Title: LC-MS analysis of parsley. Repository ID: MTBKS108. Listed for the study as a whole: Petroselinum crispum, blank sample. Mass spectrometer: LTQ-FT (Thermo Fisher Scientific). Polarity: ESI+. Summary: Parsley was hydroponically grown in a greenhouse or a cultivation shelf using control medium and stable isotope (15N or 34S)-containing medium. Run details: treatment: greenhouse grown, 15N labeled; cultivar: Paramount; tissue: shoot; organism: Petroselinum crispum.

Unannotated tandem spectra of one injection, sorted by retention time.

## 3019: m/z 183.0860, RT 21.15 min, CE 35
mzs = [128.993,136.993,141.978,146.958,164.990]
intensities = [2,19,2,14,100]

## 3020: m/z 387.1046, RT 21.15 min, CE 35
mzs = [137.085,165.075,183.109,204.895,296.843,315.704,340.377,350.820,368.400,369.303]
intensities = [3,10,100,3,2,3,12,2,5,10]

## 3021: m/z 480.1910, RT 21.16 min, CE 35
mzs = [136.926,138.083,146.968,147.939,165.057,165.919,182.958,184.000,462.077]
intensities = [3,3,5,4,16,12,97,100,9]

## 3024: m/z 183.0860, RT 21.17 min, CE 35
mzs = [129.009,137.110,147.072,164.927]
intensities = [3,18,14,100]

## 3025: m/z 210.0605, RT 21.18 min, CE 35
mzs = [174.936,192.871]
intensities = [5,100]

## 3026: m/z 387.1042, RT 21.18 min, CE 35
mzs = [137.070,147.079,164.906,182.984,205.000,341.382,368.886]
intensities = [6,4,12,100,6,4,12]

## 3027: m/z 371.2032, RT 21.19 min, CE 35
mzs = [132.939,177.048,209.157,239.091,255.051,265.140,280.863,309.120,310.130,327.356,335.271,339.058,353.256,355.121]
intensities = [100,3,5,5,4,3,6,3,8,5,5,4,12,17]

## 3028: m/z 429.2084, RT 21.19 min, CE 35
mzs = [133.039,134.979,203.044,297.088,319.124,323.034,325.089,366.969,369.212,383.245,384.940,393.173,411.022,411.821]
intensities = [100,7,2,4,3,5,4,3,3,4,4,16,58,3]

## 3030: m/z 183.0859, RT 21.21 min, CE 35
mzs = [128.957,136.968,141.869,147.041,164.996]
intensities = [3,18,2,15,100]

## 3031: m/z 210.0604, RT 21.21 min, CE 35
mzs = [174.957,192.882]
intensities = [6,100]

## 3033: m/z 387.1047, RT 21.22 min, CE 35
mzs = [137.124,147.037,164.987,183.015,205.128,341.297,369.263]
intensities = [5,2,14,100,3,2,7]

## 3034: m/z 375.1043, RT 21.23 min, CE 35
mzs = [164.946,170.963,182.959,212.033,213.031,253.200,259.113,271.090,312.389,313.322,314.780,330.055,356.837,357.698]
intensities = [21,7,100,10,19,33,26,9,52,25,7,7,59,6]

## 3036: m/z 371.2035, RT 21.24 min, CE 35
mzs = [133.062,177.165,189.230,191.149,209.089,265.057,313.032,325.210,339.098,352.781,353.386,355.175]
intensities = [100,11,3,3,6,2,2,2,5,3,2,14]

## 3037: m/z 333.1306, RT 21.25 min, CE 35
mzs = [153.097,171.077,315.165]
intensities = [7,8,100]

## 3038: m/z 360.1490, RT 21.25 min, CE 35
mzs = [106.076,170.943,198.098,251.875,255.008,271.814,297.272,298.357,315.308,316.083,318.204,324.179,324.951,341.405]
intensities = [11,2,5,2,3,5,5,3,10,3,2,3,8,100]

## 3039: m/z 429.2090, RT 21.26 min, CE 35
mzs = [133.034,135.129,239.097,256.979,278.740,294.982,323.256,339.107,341.334,351.075,366.989,384.943,392.981,411.060]
intensities = [70,8,4,6,5,5,12,5,6,5,7,5,10,100]

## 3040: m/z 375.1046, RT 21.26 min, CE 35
mzs = [165.152,177.201,183.103,213.039,253.093,259.262,313.254,319.185,329.090,330.150,331.259,338.314,356.389,357.233]
intensities = [9,9,100,9,15,47,18,7,37,6,9,20,55,74]

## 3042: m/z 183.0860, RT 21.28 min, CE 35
mzs = [128.965,137.020,141.981,146.988,164.977]
intensities = [3,19,3,14,100]

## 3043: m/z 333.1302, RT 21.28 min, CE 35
mzs = [109.050,152.959,171.037,315.156]
intensities = [3,6,9,100]

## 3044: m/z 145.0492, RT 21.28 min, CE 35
mzs = [98.944,126.922]
intensities = [27,100]

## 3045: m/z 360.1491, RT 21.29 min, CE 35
mzs = [105.983,197.216,198.157,245.267,257.836,287.296,297.240,297.947,300.808,313.156,314.314,315.220,325.148,343.133]
intensities = [23,61,100,17,15,26,16,31,54,51,19,66,26,52]

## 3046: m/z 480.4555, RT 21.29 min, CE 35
mzs = [148.059,165.031,166.055,182.938,184.026,306.066,351.170,367.918,394.170,426.139,433.926,462.145,463.140]
intensities = [3,28,8,100,76,3,3,3,4,3,6,10,6]

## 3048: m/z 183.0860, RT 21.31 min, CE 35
mzs = [129.035,137.119,141.841,146.997,164.941]
intensities = [3,18,3,14,100]

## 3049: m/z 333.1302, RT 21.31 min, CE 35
mzs = [109.019,153.080,171.116,315.131]
intensities = [2,7,8,100]

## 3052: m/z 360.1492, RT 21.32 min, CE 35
mzs = [198.201,239.984,258.783,294.287,301.128,301.958,306.936,313.001,313.949,315.244,315.958,324.804,340.882,350.826]
intensities = [11,8,32,13,16,16,8,20,17,25,11,100,29,14]

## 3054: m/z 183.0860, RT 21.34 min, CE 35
mzs = [128.929,137.115,141.955,146.996,164.966]
intensities = [3,18,3,16,100]

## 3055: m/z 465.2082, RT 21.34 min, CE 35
mzs = [136.997,146.951,165.013,183.037,419.398,447.219]
intensities = [5,4,7,100,3,7]

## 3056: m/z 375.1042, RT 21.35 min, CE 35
mzs = [165.135,175.164,182.938,193.250,241.032,243.125,252.897,271.207,288.877,312.356,329.219,331.157,357.305,359.050]
intensities = [9,6,74,9,5,6,4,33,4,100,35,8,57,5]

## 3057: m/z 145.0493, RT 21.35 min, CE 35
mzs = [84.968,99.005,126.895]
intensities = [2,27,100]

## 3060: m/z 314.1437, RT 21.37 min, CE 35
mzs = [117.010,134.951,269.145,271.223,277.967,278.927,286.340,295.732]
intensities = [9,100,2,5,5,19,10,14]

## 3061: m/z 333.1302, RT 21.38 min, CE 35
mzs = [152.927,153.996,171.059,172.075,315.107,316.174]
intensities = [4,4,5,5,15,100]

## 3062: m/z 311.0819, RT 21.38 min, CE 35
mzs = [144.996,162.894,167.011,171.088,180.962,189.003,234.964,293.063]
intensities = [3,27,3,11,100,19,19,16]

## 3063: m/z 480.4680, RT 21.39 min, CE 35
mzs = [147.148,165.062,166.004,183.154,184.108,301.191,317.867,376.188,415.765,435.735,444.688,462.323,463.075,464.730]
intensities = [4,25,20,100,93,5,3,5,7,3,3,10,20,6]

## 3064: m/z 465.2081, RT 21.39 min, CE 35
mzs = [137.115,165.018,183.061,282.875,419.035]
intensities = [2,11,100,3,2]

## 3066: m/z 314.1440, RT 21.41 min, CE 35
mzs = [116.979,135.001,152.022,183.046,224.969,267.178,271.049,272.108,278.262,278.922,286.163,295.928,300.238]
intensities = [10,100,3,4,3,2,2,2,10,21,12,42,7]

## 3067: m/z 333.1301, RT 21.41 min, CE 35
mzs = [153.051,154.043,170.970,172.068,315.330,316.126]
intensities = [3,3,4,5,13,100]

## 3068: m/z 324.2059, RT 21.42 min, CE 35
mzs = [211.999,268.119,278.874]
intensities = [3,100,2]

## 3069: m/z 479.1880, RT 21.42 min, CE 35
mzs = [136.866,147.017,164.903,183.045]
intensities = [2,3,17,100]

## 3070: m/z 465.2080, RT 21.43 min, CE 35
mzs = [165.012,182.995,283.102,447.101]
intensities = [8,100,5,3]

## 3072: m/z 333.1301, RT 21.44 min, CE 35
mzs = [153.019,154.093,171.015,172.052,315.170,316.163]
intensities = [4,4,4,5,17,100]

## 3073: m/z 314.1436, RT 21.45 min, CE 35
mzs = [116.932,134.968,183.033,184.075,225.156,254.149,268.152,271.151,278.215,278.885,286.217]
intensities = [8,100,4,4,3,2,2,2,10,30,12]

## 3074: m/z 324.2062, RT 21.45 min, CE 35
mzs = [212.110,268.109]
intensities = [4,100]

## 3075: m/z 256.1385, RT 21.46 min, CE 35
mzs = [123.989,130.028,131.050,156.190,175.137,199.212,209.858,210.957,215.162,220.141,221.144,224.128,228.199,239.077]
intensities = [4,19,6,4,5,4,5,4,3,5,3,3,6,100]

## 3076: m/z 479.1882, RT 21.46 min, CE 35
mzs = [137.060,165.055,183.070,461.000]
intensities = [6,17,100,3]

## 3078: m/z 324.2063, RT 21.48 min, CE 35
mzs = [212.119,268.190]
intensities = [3,100]

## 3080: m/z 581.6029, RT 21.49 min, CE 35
mzs = [290.902,330.979,356.106,371.694,373.221,419.254,431.334,444.153,450.453,465.119,517.716,536.758,563.036,563.984]
intensities = [18,14,32,16,16,53,25,14,25,14,28,17,100,38]

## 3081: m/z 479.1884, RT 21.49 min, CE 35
mzs = [137.014,146.980,165.048,183.011,303.085,347.059,375.016,461.040]
intensities = [5,5,23,100,3,2,3,7]

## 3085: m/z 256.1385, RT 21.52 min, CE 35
mzs = [130.149,169.985,211.028,212.074,214.163,215.021,220.157,228.130,238.028,239.008]
intensities = [11,2,3,4,3,5,8,3,27,100]

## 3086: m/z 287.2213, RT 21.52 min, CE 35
mzs = [107.062,124.097,124.947,154.993,174.989,203.043,215.256,222.972,224.901,241.004,246.045,251.019,259.233,269.104]
intensities = [17,38,73,19,10,24,10,14,12,10,9,8,14,100]

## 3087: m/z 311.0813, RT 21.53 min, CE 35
mzs = [144.934,162.998,167.090,171.093,181.057,189.006,235.017,275.053,293.181]
intensities = [3,22,4,11,100,15,20,3,14]

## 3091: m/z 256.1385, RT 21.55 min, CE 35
mzs = [130.051,210.009,211.122,219.240,220.038,228.280,238.265,239.012]
intensities = [6,6,2,2,5,2,31,100]

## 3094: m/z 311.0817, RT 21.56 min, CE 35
mzs = [144.917,162.898,167.023,171.033,181.052,189.054,235.068,275.005,293.190]
intensities = [2,25,2,11,100,16,16,3,15]

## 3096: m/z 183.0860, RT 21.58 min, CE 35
mzs = [129.019,137.020,141.937,146.928,164.981]
intensities = [3,17,4,19,100]

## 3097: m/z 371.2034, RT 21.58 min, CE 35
mzs = [132.992,281.172,309.104,325.056,353.060,355.070]
intensities = [100,3,4,3,7,2]

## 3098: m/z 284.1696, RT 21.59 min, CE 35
mzs = [86.972,94.942,107.007,191.028,230.880,237.948,239.157,247.254,248.271,248.957,265.284,266.179,268.193,270.121]
intensities = [10,30,12,10,22,21,16,34,52,76,51,88,15,100]

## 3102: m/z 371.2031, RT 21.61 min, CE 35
mzs = [133.067,237.104,239.114,327.179,353.076]
intensities = [100,2,3,3,5]

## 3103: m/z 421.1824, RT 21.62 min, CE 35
mzs = [136.969,164.952,183.071,403.258]
intensities = [6,11,100,2]

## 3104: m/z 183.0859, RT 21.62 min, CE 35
mzs = [128.975,137.009,141.899,146.997,164.972]
intensities = [3,17,3,19,100]

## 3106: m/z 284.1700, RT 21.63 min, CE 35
mzs = [94.941,108.957,149.129,156.098,165.128,230.959,238.113,238.971,247.303,248.262,249.171,265.849,266.976,270.037]
intensities = [37,18,16,14,18,27,20,23,36,71,46,85,24,100]

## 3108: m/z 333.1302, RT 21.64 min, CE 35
mzs = [109.024,153.097,171.002,315.157]
intensities = [3,7,8,100]
